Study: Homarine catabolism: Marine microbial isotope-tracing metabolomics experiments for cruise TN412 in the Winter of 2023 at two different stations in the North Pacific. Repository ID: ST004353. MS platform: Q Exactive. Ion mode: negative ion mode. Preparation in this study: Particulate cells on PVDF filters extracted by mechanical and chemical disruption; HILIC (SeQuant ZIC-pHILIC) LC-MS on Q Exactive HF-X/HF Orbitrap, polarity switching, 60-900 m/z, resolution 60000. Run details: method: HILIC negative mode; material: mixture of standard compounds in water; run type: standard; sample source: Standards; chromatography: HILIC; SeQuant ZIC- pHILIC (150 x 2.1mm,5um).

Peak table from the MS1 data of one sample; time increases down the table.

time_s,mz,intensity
367,68.024,6.4e4
367,187.081,5.2e4
368,134.071,3.1e5
368,150.030,1.0e5
368,232.084,5.9e4
368,257.116,5.9e4
368,96.019,5.3e4
368,110.037,4.8e4
369,167.017,7.7e4
369,355.026,7.2e4
369,66.017,6.9e4
369,101.035,6.2e4
369,115.014,5.8e4
369,173.066,5.7e4
369,116.034,5.1e4
369,241.121,4.6e4
370,192.089,6.5e4
370,64.005,6.3e4
370,267.100,6.2e4
370,129.091,5.9e4
370,96.032,5.1e4
371,142.040,1.7e5
371,123.019,1.2e5
371,96.044,9.3e4
371,170.047,7.5e4
371,160.070,6.9e4
371,105.032,5.5e4
371,203.057,5.4e4
371,181.051,4.8e4
371,218.068,4.8e4
371,115.039,4.6e4
373,83.032,6.6e4
373,87.008,6.3e4
376,61.004,6.1e4
376,238.128,6.0e4
376,129.091,6.6e4
377,136.039,2.8e5
377,134.046,1.3e5
377,410.088,1.3e5
378,100.003,4.9e4
379,92.049,1.7e5
379,129.045,7.6e4
380,61.001,3.2e5
380,217.084,6.4e4
382,76.969,3.7e5
382,120.043,6.5e4
382,85.003,5.4e4
384,107.060,7.2e4
384,187.098,7.2e4
384,185.046,6.7e4
384,108.045,6.6e4
384,175.098,6.3e4
384,135.019,6.3e4
384,111.038,6.1e4
384,240.100,5.3e4
384,168.077,5.3e4
384,143.082,4.8e4
385,96.056,4.5e5
385,61.004,5.6e4
385,152.046,1.6e5
385,243.100,1.5e5
385,179.057,1.5e5
385,223.073,1.4e5
385,99.055,1.2e5
385,112.039,1.0e5
385,149.054,9.8e4
385,112.985,8.8e4
385,177.041,8.8e4
385,215.105,8.6e4
385,215.094,8.5e4
385,176.046,8.1e4
385,266.116,8.0e4
385,126.066,7.7e4
385,252.100,7.3e4
385,178.073,7.1e4
385,151.070,6.7e4
385,195.067,6.3e4
385,267.100,5.9e4
385,293.176,5.8e4
385,149.035,5.6e4
385,219.088,5.5e4
385,217.072,5.3e4
385,226.109,5.1e4
385,220.084,5.1e4
385,160.087,4.7e4
386,76.969,3.7e5
386,191.057,1.1e5
386,251.105,8.0e4
386,205.073,7.7e4
386,182.047,6.5e4
386,207.088,6.4e4
386,64.018,6.4e4
387,165.041,6.3e4
388,87.044,3.4e5
388,265.044,1.8e5
388,138.019,7.6e4
389,93.028,8.0e4
389,82.048,7.5e4
389,164.057,7.3e4
389,66.017,6.6e4
